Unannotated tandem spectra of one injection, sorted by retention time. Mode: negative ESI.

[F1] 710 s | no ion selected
s (above 20% of base peak): 404.24	746.81	773.31	835.27 | m (5-20%): 426.82	537.00	717.83	766.64	811.25	888.33

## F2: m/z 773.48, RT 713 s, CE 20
s (above 20% of base peak): 445.19	462.21	463.19	713.42	773.35 | m (5-20%): 281.20	283.19	284.25	327.15	327.36	328.26	401.17	402.23	444.21	462.85	489.95	713.72	714.16 | w (below 5%): 307.20	460.24	464.04	491.17

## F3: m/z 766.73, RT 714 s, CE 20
s (above 20% of base peak): 303.20	304.21	305.25 | m (5-20%): 255.25	281.22	282.24	283.19	304.66	365.04	410.83	445.05	479.28	480.19	490.90	560.92	766.94 | w (below 5%): 354.86	447.02	478.13	647.02	707.01	746.99

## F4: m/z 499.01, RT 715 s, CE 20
s (above 20% of base peak): 328.94	331.01	334.99	354.99	359.00	374.94	379.03	398.99	418.92	438.92	458.89	478.92	498.90 | m (5-20%): 299.06	306.94	315.07	319.02	350.97	352.91	394.90	414.99	450.90

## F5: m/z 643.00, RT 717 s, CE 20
s (above 20% of base peak): 310.99	350.98	359.14	378.96	390.92	396.93	398.94	402.98	414.84	418.94	438.92	458.90	462.84	476.91	478.90	498.93	522.89	562.87	582.90	602.86	622.93	642.89

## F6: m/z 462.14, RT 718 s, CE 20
s (above 20% of base peak): 381.92	421.95	441.91	461.94 | m (5-20%): 196.06	205.04	298.02	301.97	310.07	313.94	317.95	334.00	337.95	341.96	350.88	353.95	355.96	357.95	361.96	377.96	397.90	401.92

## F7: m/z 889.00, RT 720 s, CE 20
s (above 20% of base peak): 316.96	327.03	341.01	357.00	395.00	421.13	512.88	528.89	536.87	552.95	584.82	602.91	641.00	644.89	664.84	688.88	704.89	706.85	708.90	768.94	808.90	889.29

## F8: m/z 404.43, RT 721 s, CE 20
s (above 20% of base peak): 260.94	280.97	299.01	301.03	304.96	316.97	320.98	324.98	344.94	358.93	364.94	384.95 | m (5-20%): 239.98	240.93	241.18	256.99	318.99	324.01	336.99	341.01	345.52	364.05

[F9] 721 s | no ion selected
s (above 20% of base peak): 747.05	772.93 | m (5-20%): 839.16 | w (below 5%): 719.75	742.33	789.40	811.00	865.00	875.20	913.29

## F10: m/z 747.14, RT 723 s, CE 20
s (above 20% of base peak): 327.20	328.26	418.17	419.21	436.19	437.21	687.36 | m (5-20%): 196.08	283.20	375.14	376.13	418.40	436.92	747.33 | w (below 5%): 284.25	341.06	382.90	414.86	437.85	522.83	646.83	726.86

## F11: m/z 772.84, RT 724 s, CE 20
s (above 20% of base peak): 444.20	462.19 | m (5-20%): 255.25	281.22	327.20	375.16	401.21	445.07	463.16	508.20	752.89	772.79 | w (below 5%): 283.21	328.19	422.93	462.87	470.10	509.18	524.94	534.24	692.84	726.52

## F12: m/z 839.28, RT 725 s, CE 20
s (above 20% of base peak): 303.23	465.14 | m (5-20%): 304.12	304.35	342.92	394.90	400.89	419.20	465.58	508.86	570.90	612.95	793.40	818.84	839.40 | w (below 5%): 290.95	373.03	379.01	402.12	468.96	526.88	638.99

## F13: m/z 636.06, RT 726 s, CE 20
s (above 20% of base peak): 320.28	590.15 | w (below 5%): 302.28	311.34	390.24	510.17

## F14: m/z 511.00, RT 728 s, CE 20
s (above 20% of base peak): 366.97	390.97	465.32	491.04	510.94	511.34 | m (5-20%): 299.07	306.98	323.02	327.00	342.89	346.92	350.90	364.99	386.93	411.15	426.95	430.88	450.89	451.06	470.92	471.16

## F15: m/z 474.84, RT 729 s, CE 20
s (above 20% of base peak): 454.91	474.91	475.18 | m (5-20%): 227.02	301.08	311.00	330.95	350.98	354.95	369.00	371.03	374.97	394.97	414.96	426.91	429.29	431.31	435.00 | w (below 5%): 326.95	366.93	392.85	434.81

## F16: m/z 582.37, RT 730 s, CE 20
s (above 20% of base peak): 506.40	536.41 | m (5-20%): 280.25	297.25	298.27	488.42	504.40	582.37 | w (below 5%): 237.26	254.26	255.22	257.20	263.24	266.26	271.19	283.25	284.22	506.91	537.04

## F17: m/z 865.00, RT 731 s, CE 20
s (above 20% of base peak): 362.28	375.18	419.19	420.22	537.20	680.80	865.33 | m (5-20%): 281.25	329.18	359.23	361.25	399.18	421.15	457.02	459.05	576.89	580.85	583.25	601.10	614.84	639.40	660.84

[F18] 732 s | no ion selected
s (above 20% of base peak): 744.89	766.87	790.90 | m (5-20%): 546.90	717.21	816.70 | w (below 5%): 472.50	480.79	495.38	527.00	634.60	653.00	662.15	701.85	726.30	756.84	774.74	801.34	840.00	888.24	949.12	989.88

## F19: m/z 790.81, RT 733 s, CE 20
s (above 20% of base peak): 283.25	327.20	480.21 | m (5-20%): 281.24	284.25	307.06	329.25	450.90	462.16	481.15 | w (below 5%): 152.99	177.21	255.20	309.29	327.77	328.21	506.29	524.17	730.40	730.90

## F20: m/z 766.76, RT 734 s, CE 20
s (above 20% of base peak): 283.22	303.20 | m (5-20%): 205.20	259.29	303.66	305.22	331.21	331.39	480.22	766.43 | w (below 5%): 255.21	259.13	283.64	301.21	452.27	462.16	500.19	666.95

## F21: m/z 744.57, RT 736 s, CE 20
s (above 20% of base peak): 281.23	282.21	283.22	479.25	480.22	744.38 | m (5-20%): 281.55	310.28	462.21	478.23 | w (below 5%): 281.82	282.60	309.44	481.37	744.61	744.91

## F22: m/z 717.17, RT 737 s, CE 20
s (above 20% of base peak): 255.24	256.24	281.25	282.23	283.31	717.39 | m (5-20%): 253.20	254.19	282.71	452.14	453.17	478.14 | w (below 5%): 284.34	448.93

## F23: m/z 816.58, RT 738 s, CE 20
s (above 20% of base peak): 281.23	283.28	309.23	756.26	816.45 | m (5-20%): 578.16	610.91

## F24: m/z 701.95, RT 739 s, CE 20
s (above 20% of base peak): 281.26	282.21	395.32	437.25 | m (5-20%): 255.19	256.24	283.25	375.33	419.19	420.20	436.19	438.20	463.17	464.23	465.36	473.92	701.91	702.30 | w (below 5%): 343.00	376.10	438.60	581.86

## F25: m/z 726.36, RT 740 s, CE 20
s (above 20% of base peak): 281.23	444.23	462.21	726.37 | m (5-20%): 401.18 | w (below 5%): 196.05	281.66	305.35	462.80

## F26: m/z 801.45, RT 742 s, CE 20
s (above 20% of base peak): 301.16	741.41	801.48 | m (5-20%): 205.21	217.07	255.23	281.22	301.65	309.21	355.18	395.40	491.19	492.90	537.23	593.47	755.44 | w (below 5%): 390.12	490.15	497.99	536.21	592.48	594.86

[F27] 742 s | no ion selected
s (above 20% of base peak): 717.11	728.95	744.62	766.79	792.99 | m (5-20%): 565.62	650.76	703.02	774.92 | w (below 5%): 407.43	506.00	537.97	608.22	611.73	624.12	636.07	670.10	806.87	832.93	849.67	854.91	983.88

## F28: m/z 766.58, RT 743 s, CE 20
s (above 20% of base peak): 283.23	303.20 | m (5-20%): 259.26	303.63	480.20	766.36 | w (below 5%): 205.20	284.03	305.16	331.20	391.25	434.34	462.17

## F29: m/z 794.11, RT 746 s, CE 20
s (above 20% of base peak): 331.24 | m (5-20%): 255.27	281.24	283.21	333.28	462.12	466.12	480.23	744.38	794.37 | w (below 5%): 287.21	311.23	313.23	329.24	331.61	448.16	489.85	510.11

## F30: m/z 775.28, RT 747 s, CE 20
s (above 20% of base peak): 464.22	465.27	715.40	775.36 | m (5-20%): 327.17	327.40	328.21	446.16	447.28 | w (below 5%): 195.97	229.21	303.06	329.27	355.19	403.20	462.23	463.19	465.58	480.22	510.95	648.83	716.15

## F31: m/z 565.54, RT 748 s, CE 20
s (above 20% of base peak): 281.25	283.24	299.29	565.42 | m (5-20%): 298.26	519.42	521.40	535.42	565.87 | w (below 5%): 281.60	283.77	325.24	326.34	327.29	327.70	341.92	381.93	393.97	441.98	504.88	505.86	545.88

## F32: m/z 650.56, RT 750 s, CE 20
s (above 20% of base peak): 301.11	315.02	327.22	333.04	426.88	446.90	467.07	470.93	486.97	502.89	570.89	590.85	604.40	610.84	630.91	650.50	650.87 | m (5-20%): 306.23	323.49	366.14	382.88	620.49

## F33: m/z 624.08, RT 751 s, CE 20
s (above 20% of base peak): 399.94	419.95	431.89	435.96	439.93	479.90	503.90	523.92	543.86	563.90	578.39	583.91	603.92	623.93	624.41 | m (5-20%): 355.95	416.08	429.98	437.92	459.89	494.10	495.93

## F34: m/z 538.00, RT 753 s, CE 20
s (above 20% of base peak): 225.20	271.23	283.25	299.28	300.24	353.95	373.98	398.12	497.92	517.95	537.92	538.38 | m (5-20%): 255.27	284.25	314.11	339.95	413.95	417.86	433.99	477.93	480.36	508.43

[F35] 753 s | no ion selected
s (above 20% of base peak): 745.02 | m (5-20%): 672.05	703.23	718.12	729.03	767.02	795.05 | w (below 5%): 565.64	611.82	641.00	774.76	791.20	819.00	854.40	986.00

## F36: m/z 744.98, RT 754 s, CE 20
s (above 20% of base peak): 281.22	480.27	481.27 | m (5-20%): 255.23	282.22	283.21	283.52	284.22	460.38	478.32	578.80	644.95 | w (below 5%): 140.07	281.48	281.67	282.75	284.84	536.92

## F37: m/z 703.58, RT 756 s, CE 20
s (above 20% of base peak): 139.00	255.18	256.21	281.21	464.24	465.20	703.40 | m (5-20%): 196.07	282.24	324.40	403.19	404.22	418.20	439.23	446.30	447.24	466.19	467.21	467.51	659.70	703.87 | w (below 5%): 373.09

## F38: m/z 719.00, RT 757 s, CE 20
s (above 20% of base peak): 255.21	256.21	283.24	718.87	719.39 | m (5-20%): 255.73	284.24	322.95	346.08	346.96	367.10	391.00	438.91	469.03	480.18	481.16	514.88	535.33	538.94	618.96	630.90	638.84

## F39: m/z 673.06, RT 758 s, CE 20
s (above 20% of base peak): 352.97	355.06	364.96	367.02	402.89	404.98	408.82	424.88	427.05	440.99	448.94	459.12	463.05	466.94	468.93	492.93	504.88	552.85	595.00	652.86	672.84	673.40

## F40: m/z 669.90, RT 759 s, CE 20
s (above 20% of base peak): 313.96	334.10	355.97	358.02	360.00	372.96	374.24	408.03	443.95	446.08	465.97	502.19	503.90	505.91	525.85	529.90	549.86	589.88	630.00	649.90	669.50	669.93

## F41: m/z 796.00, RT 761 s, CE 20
s (above 20% of base peak): 331.24	332.28	333.27	335.34 | m (5-20%): 255.22	281.26	334.35	363.34	446.30	464.31	480.19	744.37 | w (below 5%): 297.39	337.31	353.01	432.98	449.48	468.11	483.05	631.80	735.83	749.61

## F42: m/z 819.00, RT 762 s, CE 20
s (above 20% of base peak): 297.25	486.90	490.99	514.89	530.90	532.95	554.88	556.89	570.95	586.85	594.91	614.87	634.86	654.89	678.93	694.91	698.83	714.85	738.87	778.83	798.84	818.82

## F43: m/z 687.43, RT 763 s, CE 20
s (above 20% of base peak): 377.00	378.93	419.04	443.01	444.98	462.95	478.92	666.91	687.43 | m (5-20%): 324.97	357.94	370.15	399.00	403.06	405.07	417.92	420.98	430.80	438.90	502.85	506.91	667.90

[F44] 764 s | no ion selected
s (above 20% of base peak): 744.99 | m (5-20%): 444.88	718.00	729.23	766.71	773.42	794.30	807.20 | w (below 5%): 427.38	453.21	625.18	702.83	779.00	816.00	833.60

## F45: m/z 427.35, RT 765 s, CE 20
s (above 20% of base peak): 282.96	298.93	300.99	302.98	318.91	322.97	326.94	340.92	342.89	346.95	359.01	366.94	386.95	406.92 | m (5-20%): 231.04	243.00	308.96	338.98	381.27	382.91	387.96	407.94

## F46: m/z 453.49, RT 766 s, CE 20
s (above 20% of base peak): 387.20	407.19	453.20 | m (5-20%): 330.01	392.93	393.91	407.73 | w (below 5%): 302.01	310.00	315.00	323.04	326.06	328.10	328.92	334.18	349.97	354.05	373.95	412.85	413.97	432.94	433.89

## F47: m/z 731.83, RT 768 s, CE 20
s (above 20% of base peak): 281.30	282.22	283.25	309.27	310.27	377.10	439.23	448.21	449.21	465.29	466.20	467.26	527.92	571.93	611.94	625.78	685.45	731.89 | m (5-20%): 314.20	406.14	632.05	671.92

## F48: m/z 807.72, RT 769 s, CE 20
s (above 20% of base peak): 255.29	256.27	282.21	359.25	360.26	361.27	362.32	436.15	464.27	465.18	508.21	747.37 | m (5-20%): 257.21	281.23	357.26	362.89	481.15	482.15	509.24	603.85	683.90	807.43

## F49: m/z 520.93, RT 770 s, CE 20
s (above 20% of base peak): 317.00	328.95	356.99	376.95	396.96	440.91	460.91	480.92	500.88	520.91 | m (5-20%): 309.10	332.94	336.99	352.96	358.90	372.90	374.99	381.00	395.03	400.88	412.91	416.89

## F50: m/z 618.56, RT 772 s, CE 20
s (above 20% of base peak): 414.95	434.89	454.92	474.91	538.85	558.89	578.83	598.88	618.42	618.87 | m (5-20%): 347.01	350.98	354.99	370.93	374.98	390.90	394.99	430.92	432.92	478.91	514.88	518.93

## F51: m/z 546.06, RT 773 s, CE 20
s (above 20% of base peak): 322.04	358.02	362.00	381.95	401.96	421.97	445.89	465.89	485.91	505.91	525.94	545.92 | m (5-20%): 297.98	320.00	341.99	385.96	400.00	419.94	425.96	458.01	462.05	501.97

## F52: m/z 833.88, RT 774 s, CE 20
s (above 20% of base peak): 281.36	282.19	303.32	309.13	310.12	376.05	419.29	419.83	423.97	509.91	569.83	589.91	610.94	629.99	713.85	753.90	766.26	769.84	773.42	787.68	793.99	833.80

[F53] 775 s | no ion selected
s (above 20% of base peak): 745.01 | m (5-20%): 426.33	717.27	729.90	767.14	793.91 | w (below 5%): 407.40	416.60	437.00	518.57	618.60	702.64	773.88	779.40	790.55	805.12	976.67

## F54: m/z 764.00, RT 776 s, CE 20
s (above 20% of base peak): 717.59	718.39 | m (5-20%): 405.23	407.22	559.83	579.89	663.85	683.88	703.86	704.30	763.90 | w (below 5%): 357.98	359.11	406.21	475.91	497.92	512.00	540.00	555.84	599.91	623.94	743.76

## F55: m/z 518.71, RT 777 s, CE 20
s (above 20% of base peak): 314.98	334.97	354.95	374.93	390.88	394.90	398.97	414.84	418.98	438.94	478.87	498.91	518.89 | m (5-20%): 311.14	324.97	329.03	367.00	372.95	412.91	451.00	458.89	473.16

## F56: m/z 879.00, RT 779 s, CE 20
s (above 20% of base peak): 316.93	440.86	462.88	466.91	508.97	548.92	554.96	562.89	614.87	632.84	634.89	648.88	652.95	654.88	674.86	718.84	738.84	758.80	778.92	818.94	838.92	878.81

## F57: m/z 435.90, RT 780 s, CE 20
s (above 20% of base peak): 355.94	375.93	395.92	415.96	436.01 | m (5-20%): 309.98	312.02	315.97	328.00	329.97	331.99	335.97	349.09	349.99	352.02	396.38 | w (below 5%): 168.95	271.99	301.08	307.89	308.05	367.97

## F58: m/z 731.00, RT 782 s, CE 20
s (above 20% of base peak): 281.21	309.19	310.25	311.33	331.00	346.95	418.86	438.05	446.88	466.21	467.31	486.89	506.93	526.86	546.85	566.89	582.87	586.86	590.93	710.87	730.86	731.35

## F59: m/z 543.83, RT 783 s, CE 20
s (above 20% of base peak): 400.00	423.94	443.93	463.90	483.91	503.92	523.91	543.91 | m (5-20%): 304.02	320.01	339.96	352.00	354.00	355.96	359.99	377.90	379.99	383.98	395.92	415.94	419.93	456.09

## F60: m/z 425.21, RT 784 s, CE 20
s (above 20% of base peak): 325.00	344.96	364.95	384.94	404.93	424.92 | m (5-20%): 260.99	277.02	280.97	301.01	305.03	316.98	319.02	320.98	336.97	338.99	340.96	356.95	360.96	425.34 | w (below 5%): 272.98	297.03

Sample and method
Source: Mus musculus
Instrument: ABI Sciex 5500 QTrap
Time: embryonic day 18.5
Genotype: wild type
Method: precursor scan 283, negative mode, C18
Material: embryonic eye lens
Sample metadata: sample source: Eye lens tissue; chromatography: Reversed phase; Thermo Accucore C18 (100 x 4.6mm, 2um)
Dataset: Deficiency in glutathione peroxidase 4 (GPX4) results in abnormal lens development and newborn cataract
Repository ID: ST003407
